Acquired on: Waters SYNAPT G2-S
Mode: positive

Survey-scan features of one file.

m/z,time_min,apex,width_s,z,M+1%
440.575,5.32,1.4e2,6,-,-
240.983,5.34,3.4e2,5,-,-
177.954,5.34,6.7e1,5,-,-
137.056,5.35,1.8e2,4,-,-
418.570,5.36,2.5e2,5,-,-
193.127,5.36,1.8e2,2,-,-
158.008,5.36,1.8e2,7,-,-
155.972,5.36,1.4e2,4,-,-
904.140,5.36,1.2e2,6,-,-
385.056,5.37,2.7e2,13,-,-
187.121,5.37,2.0e2,5,-,-
126.019,5.38,2.9e2,4,-,-
187.139,5.39,1.8e2,15,-,-
170.091,5.39,1.8e2,6,-,-
489.592,5.39,1.7e2,7,-,-
904.162,5.39,1.0e2,7,-,-
199.174,5.40,9.9e1,10,-,-
866.134,5.40,8.6e1,8,-,-
488.593,5.41,2.8e2,5,-,-
341.083,5.44,2.2e2,5,-,-
136.928,5.44,1.8e2,18,-,-
225.155,5.44,1.6e2,9,-,-
159.055,5.45,2.5e2,5,-,-
419.565,5.45,1.6e2,8,-,-
413.256,5.45,1.6e2,5,-,-
325.204,5.45,1.5e2,13,-,-
198.971,5.46,1.4e2,9,-,-
195.116,5.46,1.4e2,11,-,-
122.057,5.46,1.3e2,5,-,-
858.106,5.46,1.0e2,5,-,-
139.120,5.46,3.0e2,14,-,-
495.596,5.47,2.1e2,12,2,96
69.032,5.47,1.9e2,9,-,-
227.079,5.47,1.8e2,9,-,-
341.088,5.47,1.6e2,5,-,-
837.128,5.50,2.5e2,14,-,-
588.605,5.50,2.1e2,3,-,-
770.095,5.50,1.7e2,3,-,-
198.157,5.51,2.8e2,6,-,-
193.127,5.51,2.0e2,5,-,-
240.981,5.52,1.9e2,15,-,-
495.583,5.52,1.3e2,7,-,-
516.598,5.53,1.4e2,11,-,-
437.538,5.54,2.7e2,8,-,-
403.526,5.54,2.0e2,6,-,-
112.920,5.54,1.7e2,8,-,-
198.153,5.54,1.4e2,7,-,-
334.213,5.55,3.2e2,10,-,-
113.949,5.55,1.8e2,8,-,-
225.154,5.55,1.4e2,8,-,-
149.020,5.57,2.9e2,9,-,-
164.125,5.57,9.4e1,6,-,-
489.097,5.57,8.3e1,6,-,-
187.142,5.58,1.7e2,7,-,-
281.092,5.58,1.5e2,5,-,-
177.124,5.59,2.9e2,13,-,-
367.562,5.60,3.3e2,4,-,-
252.159,5.60,2.6e2,8,-,-
413.255,5.60,1.4e2,5,-,-
474.594,5.61,2.8e2,7,-,-
894.170,5.64,3.6e2,6,-,-
768.113,5.64,3.5e2,7,-,-
159.966,5.65,1.2e2,10,-,-
122.058,5.65,9.4e1,7,-,-
517.681,5.66,2.9e2,7,-,-
334.216,5.66,2.8e2,9,-,-
429.030,5.66,2.1e2,2,-,-
283.103,5.66,1.9e2,9,-,-
158.007,5.68,1.9e2,7,-,-
172.942,5.69,2.1e2,4,-,-
262.978,5.70,1.9e2,6,-,-
197.124,5.71,2.1e2,9,-,-
150.109,5.72,4.2e2,24,-,-
836.127,5.72,1.6e2,4,-,-
157.971,5.72,1.5e2,6,-,-
198.155,5.73,2.0e2,9,-,-
121.038,5.73,6.6e1,9,-,-
125.023,5.74,2.0e2,13,-,-
136.930,5.74,1.5e2,7,-,-
130.930,5.74,1.4e2,10,-,-
892.161,5.74,1.3e2,4,-,-
139.121,5.75,1.8e2,10,-,-
281.093,5.75,1.6e2,5,-,-
210.107,5.75,2.6e2,2,-,-
195.117,5.75,2.4e2,5,-,-
159.055,5.75,1.7e2,10,-,-
385.554,5.75,1.1e2,5,-,-
182.186,5.76,1.2e2,8,-,-
592.041,5.76,7.5e1,4,-,-
154.119,5.77,2.7e2,6,-,-
187.139,5.77,2.0e2,4,-,-
170.092,5.77,1.7e2,5,-,-
305.149,5.79,4.2e2,9,-,-
171.146,5.79,3.7e2,3,-,-
126.019,5.79,1.6e2,14,-,-
838.146,5.80,3.2e2,9,-,-
261.122,5.81,3.1e2,10,-,-
301.066,5.81,1.1e2,8,-,-
341.084,5.82,2.1e2,6,-,-
136.927,5.82,1.5e2,9,-,-
